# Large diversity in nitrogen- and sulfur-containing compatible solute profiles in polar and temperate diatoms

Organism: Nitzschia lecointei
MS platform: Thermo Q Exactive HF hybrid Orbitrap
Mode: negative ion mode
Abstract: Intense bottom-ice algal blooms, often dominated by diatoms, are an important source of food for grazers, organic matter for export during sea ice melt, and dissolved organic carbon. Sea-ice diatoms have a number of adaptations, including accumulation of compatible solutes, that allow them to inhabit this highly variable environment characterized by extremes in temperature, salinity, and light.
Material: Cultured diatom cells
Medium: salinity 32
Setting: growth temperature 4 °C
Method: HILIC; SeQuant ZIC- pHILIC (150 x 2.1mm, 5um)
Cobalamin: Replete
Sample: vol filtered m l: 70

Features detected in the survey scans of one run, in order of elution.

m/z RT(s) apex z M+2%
61.009 968 1.5e5 - -
101.060 968 1.3e5 - -
100.039 968 1.2e5 - -
64.000 969 1.6e5 - -
141.001 969 1.2e5 - -
137.940 970 3.1e5 - -
213.074 970 2.5e5 - -
227.488 970 2.1e5 - -
117.018 970 1.6e5 - -
135.944 971 5.3e5 - -
131.082 972 1.8e5 - -
110.024 973 1.2e5 - -
871.453 973 7.9e4 - -
61.017 973 6.9e5 - -
112.998 973 1.2e5 - -
72.008 974 1.2e5 - -
185.083 974 9.2e4 - -
115.039 975 1.4e5 - -
227.485 976 2.0e5 - -
114.935 976 1.4e5 - -
146.024 976 1.3e5 - -
89.023 978 9.7e4 - -
60.957 980 3.1e5 - -
96.969 980 1.0e5 - -
206.163 981 1.0e5 - -
61.005 982 2.3e5 - -
113.023 982 1.1e5 - -
61.017 984 3.1e5 - -
143.107 985 1.1e5 - -
133.051 986 7.6e5 - -
175.062 986 7.6e5 - -
124.051 986 7.4e5 - -
98.024 986 7.3e5 - -
147.067 986 7.3e5 - -
149.046 986 6.9e5 - -
93.008 986 6.7e5 - -
121.040 986 6.5e5 - -
125.035 986 6.3e5 - -
162.067 986 5.9e5 - -
97.040 986 5.7e5 - -
189.078 986 5.6e5 - -
186.078 986 5.6e5 - -
138.066 986 5.6e5 - -
177.078 986 5.2e5 - -
111.055 986 5.1e5 - -
99.019 986 5.0e5 - -
146.072 986 4.9e5 - -
111.019 986 4.8e5 - -
144.056 986 4.6e5 - -
161.046 986 4.6e5 - -
187.062 986 4.4e5 - -
160.051 986 4.3e5 - -
152.046 986 3.8e5 - -
137.035 986 3.7e5 - -
150.030 986 3.3e5 - -
173.046 986 3.2e5 - -
198.078 986 3.2e5 - -
119.024 986 3.2e5 - -
190.073 986 3.1e5 - -
113.035 986 3.0e5 - -
96.056 986 3.0e5 - -
114.019 986 3.0e5 - -
139.050 986 3.0e5 - -
135.056 986 2.9e5 - -
216.089 986 2.9e5 - -
146.035 986 2.7e5 - -
174.067 986 2.6e5 - -
94.029 986 2.6e5 - -
134.071 986 2.6e5 - -
127.050 986 2.5e5 - -
108.056 986 2.5e5 - -
138.030 986 2.2e5 - -
135.067 986 2.2e5 - -
142.040 986 1.8e5 - -
119.060 986 1.5e5 - -
110.024 986 1.4e5 - -
112.998 986 1.2e5 - -
100.039 987 1.8e5 - -
337.907 987 1.4e5 - -
90.009 988 4.4e5 - -
301.806 988 9.3e4 - -
228.070 988 8.0e4 - -
89.013 989 2.2e5 - -
91.021 989 1.7e5 - -
112.039 989 1.1e5 - -
101.060 989 1.0e5 - -
249.970 990 1.3e5 - -
61.002 992 6.0e5 - -
61.998 992 2.4e5 - -
183.067 992 1.4e5 - -
141.001 992 1.1e5 - -
60.983 993 6.2e5 - -
61.005 993 3.0e5 - -
148.952 993 8.8e4 - -
191.094 994 1.3e5 - -
185.083 994 1.3e5 - -
84.019 995 1.6e5 - -
188.954 995 1.4e5 - -
80.011 995 1.1e5 - -
206.163 995 1.1e5 - -
172.976 996 2.6e5 - -
114.935 996 1.7e5 - -
123.901 996 1.4e5 - -
280.906 996 9.4e4 - -
60.869 997 6.6e5 - -
157.012 999 1.2e5 - -
72.008 999 1.1e5 - -
61.027 1000 3.0e5 - -
152.917 1000 8.3e4 - -
143.107 1001 1.4e5 - -
123.019 1001 8.1e4 - -
60.967 1002 5.8e5 - -
76.969 1002 3.0e5 - -
61.005 1002 2.9e5 - -
88.003 1002 1.3e5 - -
272.925 1002 1.1e5 - -
165.040 1003 1.4e5 - -
115.003 1003 1.1e5 - -
131.082 1004 1.7e5 - -
60.957 1005 3.1e5 - -
96.969 1005 7.9e4 - -
60.869 1007 6.6e5 - -
61.027 1007 3.3e5 - -
89.013 1007 2.7e5 - -
158.047 1007 2.0e5 - -
133.059 1007 1.7e5 - -
95.979 1007 1.2e5 - -
228.070 1007 9.0e4 - -
60.984 1008 6.1e5 - -
116.928 1010 3.5e5 - -
227.485 1010 2.0e5 - -
165.078 1010 1.2e5 - -
112.985 1010 8.3e4 - -
141.001 1011 8.5e4 - -
60.869 1012 7.0e5 - -
112.998 1012 9.2e4 - -
69.008 1013 1.9e5 - -
127.050 1013 1.7e5 - -
171.012 1013 1.7e5 - -
72.008 1013 1.7e5 - -
84.008 1013 1.4e5 - -
184.062 1013 1.4e5 - -
193.073 1013 1.2e5 - -
130.040 1014 7.7e5 - -
82.029 1014 7.7e5 - -
171.067 1014 7.6e5 - -
133.051 1014 6.9e5 - -
107.024 1014 6.9e5 - -
123.055 1014 6.5e5 - -
159.067 1014 6.3e5 - -
186.078 1014 6.2e5 - -
66.009 1014 5.9e5 - -
65.997 1014 5.5e5 - -
110.035 1014 5.4e5 - -
90.009 1014 5.2e5 - -
124.051 1014 4.9e5 - -
189.078 1014 4.8e5 - -
177.078 1014 4.6e5 - -
144.056 1014 4.6e5 - -
108.019 1014 4.4e5 - -
93.008 1014 4.0e5 - -
149.046 1014 3.9e5 - -
121.040 1014 3.8e5 - -
187.062 1014 3.6e5 - -
125.035 1014 3.4e5 - -
160.051 1014 3.4e5 - -
173.046 1014 3.3e5 - -
146.035 1014 3.3e5 - -
198.078 1014 3.3e5 - -
173.083 1014 3.2e5 - -
99.019 1014 3.1e5 - -
146.072 1014 3.1e5 - -
111.019 1014 3.0e5 - -
164.046 1014 3.0e5 - -
116.024 1014 3.0e5 - -
190.073 1014 2.9e5 - -
133.040 1014 2.9e5 - -
172.062 1014 2.9e5 - -
119.024 1014 2.9e5 - -
201.078 1014 2.8e5 - -
166.062 1014 2.7e5 - -
135.055 1014 2.5e5 - -
94.029 1014 2.5e5 - -
139.050 1014 2.1e5 - -
225.089 1014 2.1e5 - -
185.083 1014 2.1e5 - -
216.089 1014 2.1e5 - -
196.063 1014 2.0e5 - -
174.067 1014 2.0e5 - -
152.046 1014 2.0e5 - -
150.030 1014 1.9e5 - -
138.030 1014 1.9e5 - -
96.056 1014 1.9e5 - -
100.039 1014 1.6e5 - -
108.056 1014 1.6e5 - -
94.004 1014 1.6e5 - -
123.019 1014 1.5e5 - -
119.060 1014 1.5e5 - -
203.094 1014 1.4e5 - -
117.019 1014 1.4e5 - -
84.019 1014 1.1e5 - -
61.003 1015 2.6e5 - -
176.932 1015 1.6e5 - -
249.970 1016 1.2e5 - -
60.967 1017 5.2e5 - -
206.163 1017 1.1e5 - -
131.082 1018 1.3e5 - -
246.930 1019 1.4e5 - -
141.001 1019 1.4e5 - -
111.008 1019 1.2e5 - -
80.011 1019 1.0e5 - -
61.115 1020 7.7e5 - -
60.869 1020 6.2e5 - -
214.080 1021 2.3e5 - -
87.044 1023 1.1e5 - -
228.070 1024 1.1e5 - -
84.019 1027 1.7e5 - -
98.955 1027 1.1e5 - -
61.010 1028 1.9e5 - -
60.973 1028 1.7e5 - -
84.008 1028 1.6e5 - -
96.969 1029 1.2e5 - -
164.082 1029 9.5e4 - -
131.035 1030 7.5e5 - -
118.040 1030 6.4e5 - -
157.051 1030 5.2e5 - -
90.009 1030 4.3e5 - -
147.067 1030 3.8e5 - -
190.073 1030 2.5e5 - -
119.061 1030 1.5e5 - -
60.975 1030 1.1e5 - -
66.009 1031 7.8e5 - -
130.040 1031 7.5e5 - -
171.067 1031 7.2e5 - -
107.024 1031 6.3e5 - -
107.043 1031 6.2e5 - -
95.024 1031 5.9e5 - -
108.019 1031 5.7e5 - -
175.062 1031 5.6e5 - -
60.869 1031 5.4e5 - -
159.067 1031 5.2e5 - -
97.040 1031 5.0e5 - -
65.997 1031 4.7e5 - -
110.035 1031 4.6e5 - -
133.051 1031 4.5e5 - -
125.035 1031 3.6e5 - -
146.072 1031 3.1e5 - -
116.024 1031 2.7e5 - -
173.046 1031 2.5e5 - -
216.089 1031 2.5e5 - -
144.056 1031 2.4e5 - -
135.055 1031 2.2e5 - -
187.062 1031 2.2e5 - -
69.008 1031 2.1e5 - -
164.046 1031 2.1e5 - -
165.078 1031 2.1e5 - -
113.035 1031 2.1e5 - -
138.030 1031 2.1e5 - -
140.046 1031 2.1e5 - -
94.029 1031 1.9e5 - -
134.071 1031 1.8e5 - -
108.056 1031 1.8e5 - -
201.078 1031 1.8e5 - -
135.067 1031 1.7e5 - -
179.057 1031 1.7e5 - -
123.019 1031 1.7e5 - -
76.003 1031 1.7e5 - -
112.039 1031 1.7e5 - -
191.057 1031 1.6e5 - -
210.078 1031 1.4e5 - -
272.925 1031 1.3e5 - -
191.019 1031 1.2e5 - -
249.970 1032 1.2e5 - -
115.014 1032 1.2e5 - -
141.019 1032 9.2e4 - -
134.981 1033 1.8e5 - -
67.029 1034 2.6e5 - -
227.488 1034 2.3e5 - -
184.062 1034 1.8e5 - -
280.906 1034 1.3e5 - -
230.105 1034 1.3e5 - -
158.046 1034 1.2e5 - -
135.030 1034 1.2e5 - -
214.934 1034 9.2e4 - -
150.959 1034 7.6e4 - -
198.956 1035 1.4e5 - -
60.869 1036 6.0e5 - -
194.930 1036 1.3e5 - -
88.003 1036 9.7e4 - -
189.078 1037 3.7e5 - -
61.027 1037 3.3e5 - -
160.051 1037 2.3e5 - -
173.083 1037 2.1e5 - -
166.054 1037 1.9e5 - -
120.019 1037 1.7e5 - -
84.019 1037 1.3e5 - -
60.974 1038 1.7e5 - -
89.023 1039 1.2e5 - -
117.018 1039 1.1e5 - -
337.907 1040 1.2e5 - -
72.992 1041 1.5e5 - -
206.163 1041 9.9e4 - -
91.021 1042 1.4e5 - -
87.019 1043 1.6e5 - -
138.030 1043 1.3e5 - -
96.056 1043 1.1e5 - -
222.930 1044 1.2e5 - -
60.979 1045 2.1e5 - -
134.071 1045 2.0e5 - -
115.075 1045 1.7e5 - -
60.869 1046 7.1e5 - -
222.915 1047 1.4e5 - -
115.039 1049 1.2e5 - -
111.008 1050 1.2e5 - -
112.998 1050 9.5e4 - -
101.060 1051 1.6e5 - -
61.027 1052 3.1e5 - -
249.970 1052 1.3e5 - -
125.035 1053 2.8e5 - -
173.046 1053 1.6e5 - -
84.008 1053 1.1e5 - -
166.062 1054 1.9e5 - -
216.089 1054 1.7e5 - -
214.933 1056 1.1e5 - -
230.105 1056 9.9e4 - -
206.952 1057 2.2e5 - -
144.056 1057 2.0e5 - -
165.078 1057 1.2e5 - -
97.040 1058 2.8e5 - -
61.017 1058 2.3e5 - -
110.024 1058 1.4e5 - -
108.039 1058 1.2e5 - -
152.046 1059 2.2e5 - -
96.056 1059 1.7e5 - -
140.046 1059 1.6e5 - -
171.012 1059 1.5e5 - -
96.969 1059 1.2e5 - -
98.035 1059 1.1e5 - -
127.050 1059 9.7e4 - -
188.954 1060 1.8e5 - -
141.001 1060 1.4e5 - -
100.039 1061 1.5e5 - -
110.035 1062 4.1e5 - -
139.050 1062 2.0e5 - -
164.046 1062 1.6e5 - -
131.035 1063 6.6e5 - -
160.051 1063 2.9e5 - -
214.080 1063 2.3e5 - -
150.030 1063 1.6e5 - -
135.055 1063 1.5e5 - -
184.062 1063 1.4e5 - -
164.082 1063 1.4e5 - -
61.010 1065 1.7e5 - -
228.089 1065 1.2e5 - -
64.000 1066 1.4e5 - -
146.024 1066 1.2e5 - -
61.005 1067 2.6e5 - -
227.486 1067 2.4e5 - -
133.984 1067 1.8e5 - -
101.060 1067 1.1e5 - -
143.107 1067 9.1e4 - -
180.958 1068 2.7e5 - -
88.003 1068 1.1e5 - -
72.992 1069 1.2e5 - -
112.998 1070 1.4e5 - -
60.967 1071 4.9e5 - -
60.957 1072 3.4e5 - -
108.056 1072 1.1e5 - -
337.907 1073 1.4e5 - -
98.955 1073 1.1e5 - -
91.021 1073 1.0e5 - -
191.019 1074 1.1e5 - -
118.040 1075 5.3e5 - -
174.067 1075 1.2e5 - -
238.949 1078 1.8e5 - -
113.023 1078 1.1e5 - -
88.003 1079 1.3e5 - -
280.906 1079 1.3e5 - -
84.008 1079 1.1e5 - -
61.027 1080 2.3e5 - -
138.019 1080 1.0e5 - -
72.008 1081 2.0e5 - -
81.045 1082 7.3e5 - -
82.040 1082 5.8e5 - -
107.024 1082 4.6e5 - -
121.040 1082 4.2e5 - -
138.066 1082 3.2e5 - -
94.029 1082 2.3e5 - -
67.029 1082 2.2e5 - -
198.078 1082 2.0e5 - -
216.089 1082 1.8e5 - -
184.062 1082 1.7e5 - -
133.059 1082 1.4e5 - -
84.019 1082 1.4e5 - -
115.003 1082 1.3e5 - -
108.039 1082 1.2e5 - -
175.062 1083 4.2e5 - -
173.083 1083 1.7e5 - -
152.046 1083 1.7e5 - -
140.046 1083 1.6e5 - -
